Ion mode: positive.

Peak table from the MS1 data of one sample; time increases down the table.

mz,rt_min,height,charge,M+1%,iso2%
182.966,16.30,2.6e1,-,-,-
595.594,16.31,5.2e1,-,-,-
609.619,16.31,4.1e1,-,-,-
561.516,16.31,3.3e1,-,-,-
102.130,16.31,2.0e1,-,-,-
595.606,16.32,4.2e1,-,-,-
633.620,16.32,3.8e1,-,-,-
534.510,16.32,3.7e1,-,-,-
570.597,16.32,3.4e1,-,-,-
629.573,16.32,2.6e1,-,-,-
506.465,16.32,2.3e1,-,-,-
101.509,16.32,1.0e1,-,-,-
614.542,16.33,4.3e1,-,-,-
563.533,16.33,3.7e1,-,-,-
413.278,16.33,2.5e1,-,-,-
449.367,16.33,1.0e1,-,-,-
619.594,16.34,5.2e1,-,-,-
651.662,16.34,3.9e1,-,-,-
526.539,16.34,3.8e1,-,-,-
597.611,16.34,3.8e1,-,-,-
399.309,16.34,3.4e1,-,-,-
560.515,16.34,3.2e1,-,-,-
494.465,16.34,3.0e1,-,-,-
708.513,16.34,1.7e1,-,-,-
591.566,16.35,4.5e1,-,-,-
139.994,16.35,4.2e1,-,-,-
551.531,16.35,3.5e1,-,-,-
601.534,16.35,3.3e1,-,-,-
585.506,16.35,2.6e1,-,-,-
558.512,16.35,2.5e1,-,-,-
559.497,16.35,2.4e1,-,-,-
415.315,16.35,1.8e1,-,-,-
660.651,16.35,4.8e1,-,-,-
686.665,16.35,3.4e1,-,-,-
243.889,16.35,3.0e1,-,-,-
520.489,16.35,2.8e1,-,-,-
671.628,16.35,2.3e1,-,-,-
521.479,16.35,2.0e1,-,-,-
484.488,16.35,1.9e1,-,-,-
710.646,16.35,1.7e1,-,-,-
514.528,16.35,1.7e1,-,-,-
408.366,16.35,1.3e1,-,-,-
171.145,16.35,1.0e1,-,-,-
537.518,16.36,3.0e1,-,-,-
391.297,16.36,2.4e1,-,-,-
453.789,16.36,1.5e1,-,-,-
464.416,16.36,1.4e1,-,-,-
726.716,16.36,1.2e1,-,-,-
607.598,16.37,5.5e1,-,-,-
635.622,16.37,4.3e1,-,-,-
615.557,16.37,3.5e1,-,-,-
685.654,16.37,2.0e1,-,-,-
479.440,16.37,1.6e1,-,-,-
124.086,16.37,1.2e1,-,-,-
394.350,16.37,1.0e1,-,-,-
623.634,16.38,4.5e1,-,-,-
510.501,16.38,4.1e1,-,-,-
654.647,16.38,3.1e1,-,-,-
585.517,16.38,2.3e1,-,-,-
438.389,16.38,1.8e1,-,-,-
583.479,16.38,1.6e1,-,-,-
478.451,16.38,1.1e1,-,-,-
588.540,16.39,4.8e1,-,-,-
589.548,16.39,4.2e1,-,-,-
670.621,16.39,3.5e1,-,-,-
668.615,16.39,2.5e1,-,-,-
664.667,16.40,4.8e1,-,-,-
581.590,16.40,4.6e1,-,-,-
575.531,16.40,3.6e1,-,-,-
587.529,16.40,2.7e1,-,-,-
598.617,16.40,2.4e1,-,-,-
407.342,16.40,1.9e1,-,-,-
480.451,16.40,1.9e1,-,-,-
616.576,16.41,5.5e1,-,-,-
536.524,16.41,5.5e1,-,-,-
579.573,16.41,4.5e1,-,-,-
540.551,16.41,4.4e1,-,-,-
553.553,16.41,3.8e1,-,-,-
635.638,16.41,3.7e1,-,-,-
184.985,16.41,3.6e1,-,-,-
498.506,16.41,2.9e1,-,-,-
385.297,16.41,2.8e1,-,-,-
429.323,16.41,2.6e1,-,-,-
687.654,16.41,2.2e1,-,-,-
402.299,16.41,1.8e1,-,-,-
585.616,16.41,1.2e1,-,-,-
688.699,16.41,4.2e1,-,-,-
522.509,16.41,3.0e1,-,-,-
556.582,16.41,2.9e1,-,-,-
547.505,16.41,2.5e1,-,-,-
657.616,16.41,2.3e1,-,-,-
518.457,16.41,2.2e1,-,-,-
186.985,16.41,1.4e1,-,-,-
719.729,16.41,1.4e1,-,-,-
549.511,16.42,2.9e1,-,-,-
532.488,16.42,2.6e1,-,-,-
484.394,16.42,2.5e1,-,-,-
136.025,16.42,1.8e1,-,-,-
393.314,16.42,1.8e1,-,-,-
459.352,16.42,1.6e1,-,-,-
113.019,16.42,1.4e1,-,-,-
105.957,16.42,1.2e1,-,-,-
516.457,16.42,1.2e1,-,-,-
660.640,16.43,5.1e1,-,-,-
633.608,16.43,4.2e1,-,-,-
589.535,16.43,3.7e1,-,-,-
509.495,16.43,2.2e1,-,-,-
617.590,16.44,4.3e1,-,-,-
600.540,16.44,3.6e1,-,-,-
645.617,16.44,3.5e1,-,-,-
443.338,16.44,2.4e1,-,-,-
341.276,16.44,2.3e1,-,-,-
146.983,16.45,4.6e1,-,-,-
629.567,16.45,3.5e1,-,-,-
647.636,16.45,3.2e1,-,-,-
100.510,16.45,3.1e1,-,-,-
555.564,16.45,3.0e1,-,-,-
627.560,16.45,2.4e1,-,-,-
530.460,16.45,2.0e1,-,-,-
658.501,16.45,1.6e1,-,-,-
624.643,16.46,4.9e1,1,44,-
686.646,16.46,3.7e1,-,-,-
689.672,16.46,2.4e1,-,-,-
171.150,16.46,1.4e1,-,-,-
621.611,16.46,4.4e1,-,-,-
692.703,16.46,3.3e1,-,-,-
147.940,16.46,1.0e1,-,-,-
686.661,16.47,3.0e1,-,-,-
571.501,16.47,2.6e1,-,-,-
521.483,16.47,2.3e1,-,-,-
749.549,16.47,2.2e1,-,-,-
557.486,16.47,2.0e1,-,-,-
182.969,16.47,1.8e1,-,-,-
149.024,16.47,1.3e1,-,-,-
574.540,16.48,4.8e1,-,-,-
706.704,16.48,3.2e1,-,-,-
496.485,16.48,2.9e1,-,-,-
102.090,16.48,2.1e1,-,-,-
523.506,16.48,2.0e1,-,-,-
761.604,16.48,1.2e1,-,-,-
561.515,16.49,3.1e1,-,-,-
643.581,16.49,2.5e1,-,-,-
657.600,16.49,2.4e1,-,-,-
469.421,16.49,1.3e1,-,-,-
579.567,16.50,5.2e1,-,-,-
562.539,16.50,5.1e1,-,-,-
628.581,16.50,4.3e1,-,-,-
656.618,16.50,3.4e1,-,-,-
635.639,16.50,3.4e1,-,-,-
750.533,16.50,2.4e1,-,-,-
511.498,16.50,1.9e1,-,-,-
507.461,16.50,1.8e1,-,-,-
588.549,16.51,5.1e1,-,-,-
595.593,16.51,4.6e1,-,-,-
702.688,16.51,3.2e1,-,-,-
704.712,16.51,3.1e1,-,-,-
339.352,16.51,1.7e1,-,-,-
927.237,16.51,1.6e1,-,-,-
664.672,16.51,4.4e1,-,-,-
674.663,16.51,4.3e1,-,-,-
563.536,16.51,3.9e1,-,-,-
574.516,16.51,3.3e1,-,-,-
551.538,16.51,3.3e1,-,-,-
401.287,16.51,3.0e1,-,-,-
313.246,16.51,3.0e1,-,-,-
139.990,16.51,2.7e1,-,-,-
539.547,16.51,2.6e1,-,-,-
730.738,16.51,1.6e1,-,-,-
533.363,16.51,1.3e1,-,-,-
102.096,16.51,1.2e1,-,-,-
524.526,16.52,4.0e1,-,-,-
728.670,16.52,3.4e1,-,-,-
429.324,16.52,2.7e1,-,-,-
545.474,16.52,2.5e1,-,-,-
573.515,16.52,2.5e1,-,-,-
408.371,16.52,1.5e1,-,-,-
384.340,16.52,1.0e1,-,-,-
105.955,16.52,1.0e1,-,-,-
146.986,16.53,3.9e1,-,-,-
619.592,16.53,3.6e1,-,-,-
693.470,16.53,3.5e1,-,-,-
611.634,16.53,2.8e1,-,-,-
102.127,16.53,2.6e1,-,-,-
341.275,16.53,1.7e1,-,-,-
223.989,16.53,1.3e1,-,-,-
648.650,16.54,5.4e1,-,-,-
644.612,16.54,5.2e1,-,-,-
546.503,16.54,3.1e1,-,-,-
103.958,16.54,2.7e1,-,-,-
518.471,16.54,2.1e1,-,-,-
528.566,16.54,1.7e1,-,-,-
129.990,16.54,1.4e1,-,-,-
611.191,16.55,5.3e1,-,-,-
662.660,16.55,4.8e1,-,-,-
494.459,16.55,2.2e1,-,-,-
613.191,16.55,2.1e1,-,-,-
484.395,16.55,2.0e1,-,-,-
541.566,16.55,1.8e1,-,-,-
554.563,16.56,5.2e1,-,-,-
690.683,16.56,4.0e1,-,-,-
553.550,16.56,3.8e1,-,-,-
357.265,16.56,3.4e1,-,-,-
718.725,16.56,2.7e1,-,-,-
366.331,16.56,1.3e1,-,-,-
170.097,16.56,1.3e1,-,-,-
111.521,16.56,1.1e1,-,-,-
536.516,16.57,4.5e1,-,-,-
680.677,16.57,4.5e1,-,-,-
560.520,16.57,3.9e1,-,-,-
401.294,16.57,3.6e1,-,-,-
613.550,16.57,2.8e1,-,-,-
523.506,16.57,2.5e1,-,-,-
265.967,16.57,1.2e1,-,-,-
464.413,16.57,1.1e1,-,-,-
415.295,16.57,1.8e1,-,-,-
619.607,16.58,4.4e1,-,-,-
146.982,16.58,4.2e1,-,-,-
688.674,16.58,3.4e1,-,-,-
507.464,16.58,1.7e1,-,-,-
489.342,16.58,1.5e1,-,-,-
689.529,16.58,1.4e1,-,-,-
394.344,16.58,1.3e1,-,-,-
658.627,16.59,5.1e1,-,-,-
624.638,16.59,4.7e1,-,-,-
635.636,16.59,4.2e1,-,-,-
611.600,16.59,3.9e1,-,-,-
692.703,16.59,3.3e1,-,-,-
556.593,16.59,2.9e1,-,-,-
217.107,16.59,2.8e1,-,-,-
719.507,16.59,1.2e1,-,-,-
646.633,16.60,5.1e1,-,-,-
664.676,16.60,4.2e1,-,-,-
510.508,16.60,3.6e1,1,50,-
520.483,16.60,3.1e1,-,-,-
668.623,16.60,2.6e1,-,-,-
570.599,16.60,2.1e1,-,-,-
542.431,16.60,1.1e1,-,-,-
358.265,16.60,8.9e0,-,-,-
595.598,16.61,4.8e1,-,-,-
548.523,16.61,4.2e1,-,-,-
615.555,16.61,3.3e1,-,-,-
661.503,16.61,2.3e1,-,-,-
705.548,16.61,1.9e1,-,-,-
492.447,16.61,1.7e1,-,-,-
731.711,16.61,1.6e1,-,-,-
754.711,16.61,1.2e1,-,-,-
567.568,16.62,4.4e1,-,-,-
591.561,16.62,4.0e1,-,-,-
686.659,16.62,3.9e1,-,-,-
574.535,16.62,3.7e1,-,-,-
537.511,16.62,3.4e1,-,-,-
641.575,16.62,2.8e1,-,-,-
612.645,16.62,2.4e1,-,-,-
528.427,16.62,1.9e1,-,-,-
402.287,16.62,1.3e1,-,-,-
605.582,16.62,5.4e1,-,-,-
338.350,16.62,4.5e1,-,-,-
652.656,16.63,4.9e1,-,-,-
674.667,16.63,4.0e1,-,-,-
560.512,16.63,3.2e1,-,-,-
679.685,16.63,2.8e1,-,-,-
583.601,16.63,2.6e1,-,-,-
696.645,16.63,2.6e1,-,-,-
571.500,16.63,2.2e1,-,-,-
671.628,16.63,2.0e1,-,-,-
143.956,16.63,1.8e1,-,-,-
102.075,16.63,1.4e1,-,-,-
512.405,16.63,1.1e1,-,-,-
616.586,16.64,4.2e1,-,-,-
617.570,16.64,4.2e1,-,-,-
551.535,16.64,3.5e1,-,-,-
661.649,16.64,2.7e1,-,-,-
659.619,16.64,2.6e1,-,-,-
572.523,16.64,2.2e1,-,-,-
339.345,16.64,1.6e1,-,-,-
569.585,16.65,2.7e1,-,-,-
573.522,16.65,2.6e1,-,-,-
597.514,16.65,2.4e1,-,-,-
533.379,16.65,2.1e1,-,-,-
182.193,16.66,4.6e1,-,-,-
637.640,16.66,3.7e1,-,-,-
512.509,16.66,3.0e1,-,-,-
613.546,16.66,2.9e1,-,-,-
443.336,16.66,2.3e1,-,-,-
709.729,16.66,1.6e1,-,-,-
581.586,16.67,4.4e1,-,-,-
146.985,16.67,4.1e1,-,-,-
600.533,16.67,3.2e1,-,-,-
441.357,16.67,2.2e1,-,-,-
611.640,16.67,1.9e1,-,-,-
528.561,16.67,1.4e1,-,-,-
476.418,16.67,9.7e0,-,-,-
562.534,16.68,4.4e1,-,-,-
584.515,16.68,2.7e1,-,-,-
143.961,16.68,1.4e1,-,-,-
105.959,16.68,1.1e1,-,-,-
167.039,16.68,5.1e1,-,-,-
678.675,16.68,4.1e1,-,-,-
445.321,16.68,3.6e1,-,-,-
546.507,16.68,2.9e1,-,-,-
487.366,16.68,2.6e1,-,-,-
170.102,16.68,1.8e1,-,-,-
484.488,16.68,1.7e1,-,-,-
568.592,16.69,4.9e1,-,-,-
524.512,16.69,3.9e1,-,-,-
651.668,16.69,2.6e1,-,-,-
541.560,16.69,1.9e1,-,-,-
746.564,16.69,1.1e1,-,-,-
607.597,16.70,5.2e1,-,-,-
645.609,16.70,3.9e1,-,-,-
619.612,16.70,3.6e1,-,-,-
561.511,16.70,2.9e1,-,-,-
525.513,16.70,2.5e1,-,-,-
545.481,16.70,2.3e1,-,-,-
273.176,16.70,2.2e1,-,-,-
655.608,16.70,1.5e1,-,-,-
648.643,16.71,5.5e1,-,-,-
524.520,16.71,3.9e1,-,-,-
102.089,16.71,1.9e1,-,-,-
714.681,16.72,3.1e1,-,-,-
547.516,16.72,2.7e1,-,-,-
520.494,16.72,2.3e1,-,-,-
554.571,16.73,4.9e1,-,-,-
429.319,16.73,2.3e1,-,-,-
478.435,16.73,1.6e1,-,-,-
243.891,16.73,1.1e1,-,-,-
589.547,16.73,4.2e1,-,-,-
385.293,16.73,3.6e1,-,-,-
508.481,16.73,3.4e1,-,-,-
668.617,16.73,2.9e1,-,-,-
541.543,16.73,1.8e1,-,-,-
229.144,16.73,1.0e1,-,-,-
588.546,16.74,5.4e1,-,-,-
605.574,16.74,5.1e1,-,-,-
371.308,16.74,3.9e1,-,-,-
660.641,16.75,5.3e1,-,-,-
658.623,16.75,4.8e1,-,-,-
601.536,16.75,3.4e1,-,-,-
586.526,16.75,2.7e1,-,-,-
514.529,16.75,2.0e1,-,-,-
754.716,16.75,1.5e1,-,-,-
112.015,16.75,1.2e1,-,-,-
452.407,16.75,1.1e1,-,-,-
183.192,16.75,7.1e0,-,-,-
602.574,16.76,4.6e1,-,-,-
659.608,16.76,4.1e1,-,-,-
600.543,16.76,3.7e1,-,-,-
539.523,16.76,2.9e1,-,-,-
520.488,16.76,2.8e1,-,-,-
657.588,16.76,2.7e1,-,-,-
670.629,16.77,2.7e1,-,-,-
574.542,16.78,4.2e1,-,-,-
536.525,16.78,3.9e1,-,-,-
665.669,16.78,3.5e1,-,-,-
522.507,16.78,3.2e1,-,-,-
561.521,16.78,3.0e1,-,-,-
521.477,16.78,2.9e1,-,-,-
517.453,16.78,1.5e1,-,-,-
609.611,16.79,4.9e1,-,-,-
577.553,16.79,4.7e1,-,-,-
603.557,16.79,4.5e1,-,-,-
182.194,16.79,4.5e1,-,-,-
534.501,16.79,4.2e1,-,-,-
506.480,16.79,1.3e1,-,-,-
358.269,16.79,8.1e0,-,-,-
674.668,16.79,4.9e1,-,-,-
563.535,16.79,3.4e1,-,-,-
496.484,16.79,3.0e1,-,-,-
102.128,16.79,2.9e1,-,-,-
641.581,16.79,2.7e1,-,-,-
661.648,16.79,2.6e1,-,-,-
527.407,16.79,1.6e1,-,-,-
129.992,16.79,1.5e1,-,-,-
581.579,16.80,4.9e1,-,-,-
621.610,16.80,4.9e1,-,-,-
380.336,16.80,1.5e1,-,-,-
250.182,16.80,1.5e1,-,-,-
555.445,16.80,1.3e1,-,-,-
761.624,16.80,1.3e1,-,-,-
550.536,16.81,5.4e1,-,-,-
635.625,16.81,4.2e1,-,-,-
313.240,16.81,3.5e1,-,-,-
518.479,16.81,2.7e1,-,-,-
102.091,16.81,2.1e1,-,-,-
584.481,16.81,1.6e1,-,-,-
105.955,16.81,1.1e1,-,-,-
709.534,16.81,1.0e1,-,-,-
548.520,16.82,4.8e1,-,-,-
688.673,16.82,4.4e1,-,-,-
357.267,16.82,4.3e1,-,-,-
614.553,16.82,3.9e1,-,-,-
656.625,16.82,3.4e1,-,-,-
487.368,16.82,3.0e1,-,-,-
716.713,16.82,1.8e1,-,-,-
562.530,16.83,5.5e1,-,-,-
650.656,16.83,5.3e1,-,-,-
510.500,16.83,3.4e1,-,-,-
512.526,16.83,2.6e1,-,-,-
511.516,16.83,2.3e1,-,-,-
655.586,16.83,2.2e1,-,-,-
